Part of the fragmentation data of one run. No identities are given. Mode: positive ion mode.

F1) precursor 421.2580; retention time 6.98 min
296.202;100,214.125;34,297.208;17,359.136;12,339.210;7,390.161;4,215.128;4,391.170;2

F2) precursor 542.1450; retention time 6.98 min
207.067;100,149.025;33,318.099;21,208.069;5,524.155;4,150.026;4,400.246;3,466.111;3,319.102;3,512.237;3,502.172;3,376.198;2,365.168;2,481.224;2,355.086;2

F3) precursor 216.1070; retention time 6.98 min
134.061;100,116.049;17,146.063;9,117.060;8,135.069;7,135.060;7,94.050;5,159.113;5,116.056;5,201.073;5,190.070;4,175.116;4,175.057;4,185.053;3,162.052;3,142.076;3,158.058;3,189.149;3,214.072;3,160.112;3,202.085;3,91.057;3

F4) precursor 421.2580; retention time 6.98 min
296.202;100,214.125;45,359.139;27,297.208;15,390.160;12,339.212;6,297.197;4,215.129;4,391.165;3,199.098;3,357.123;3

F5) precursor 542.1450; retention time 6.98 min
207.066;100,149.021;33,318.100;33,149.031;21,319.108;7,208.077;5,208.067;5,481.206;4,160.077;4,420.722;2,199.158;2,469.099;2,126.133;2

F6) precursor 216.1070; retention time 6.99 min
134.061;100,116.049;48,159.108;9,176.045;6,202.065;5,142.065;4,134.083;4,176.063;4,113.035;4,214.067;4,143.077;3,175.056;3,145.106;3,82.076;3,91.014;3,119.093;3,131.050;3,200.138;3,202.083;3,77.044;2,81.077;2,110.110;2

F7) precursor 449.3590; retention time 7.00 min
225.197;100,299.129;11,226.202;10,334.157;4,135.079;3,389.144;3,300.130;3,130.063;3,289.122;3,419.184;3,321.161;3,380.189;2,100.111;2,174.089;2,431.333;2,432.231;2,120.084;2,362.929;2,239.165;2,377.119;2,432.260;2,100.117;2

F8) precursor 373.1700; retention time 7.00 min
292.230;100,333.175;26,149.072;25,329.223;17,329.209;13,373.169;13,217.078;13,343.307;12,268.116;12,268.216;11,260.207;11,159.116;10,274.216;10,285.164;10,97.068;9,147.098;9,356.117;9,135.049;9,182.158;9,221.107;9,232.129;9,238.066;8

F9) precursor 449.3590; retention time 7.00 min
225.197;100,299.135;39,299.122;28,152.057;22,270.113;19,431.282;17,300.143;16,324.152;15,135.090;12,367.197;12,348.131;11,431.304;11,160.078;11,226.197;11,298.098;11,100.113;10,358.218;10,383.251;10,256.100;9,95.054;9,275.155;9,126.101;9

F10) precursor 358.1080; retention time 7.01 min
187.073;100,187.087;39,159.044;38,159.081;34,317.171;29,330.126;27,135.082;24,312.182;24,247.107;22,289.080;20,161.102;17,116.055;16,160.073;15,285.138;14,205.076;14,287.205;14,97.102;13,340.153;13,344.073;13,121.107;12,141.065;12,225.154;12

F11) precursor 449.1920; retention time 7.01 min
299.131;100,152.061;18,431.293;14,153.061;14,135.076;13,300.139;12,135.085;11,431.237;11,367.215;10,376.196;8,284.089;8,196.088;7,367.191;7,152.053;6,300.124;6,220.120;6,220.181;6,431.279;6,380.187;5,211.115;5,153.071;5,431.254;5

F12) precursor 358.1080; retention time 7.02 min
187.071;100,313.098;55,130.063;48,159.082;44,258.103;44,135.068;42,187.084;39,230.128;35,326.174;33,262.112;30,174.083;29,134.099;28,261.142;28,136.084;27,285.118;27,159.050;25,205.132;24,241.055;24,313.059;24,143.077;22,173.137;22,285.081;22

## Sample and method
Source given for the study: cover crops
Preparation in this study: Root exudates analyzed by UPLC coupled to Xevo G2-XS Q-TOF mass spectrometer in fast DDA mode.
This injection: material: root exudate
Study: CoverCrop RootExudates LCMS/MS DDA
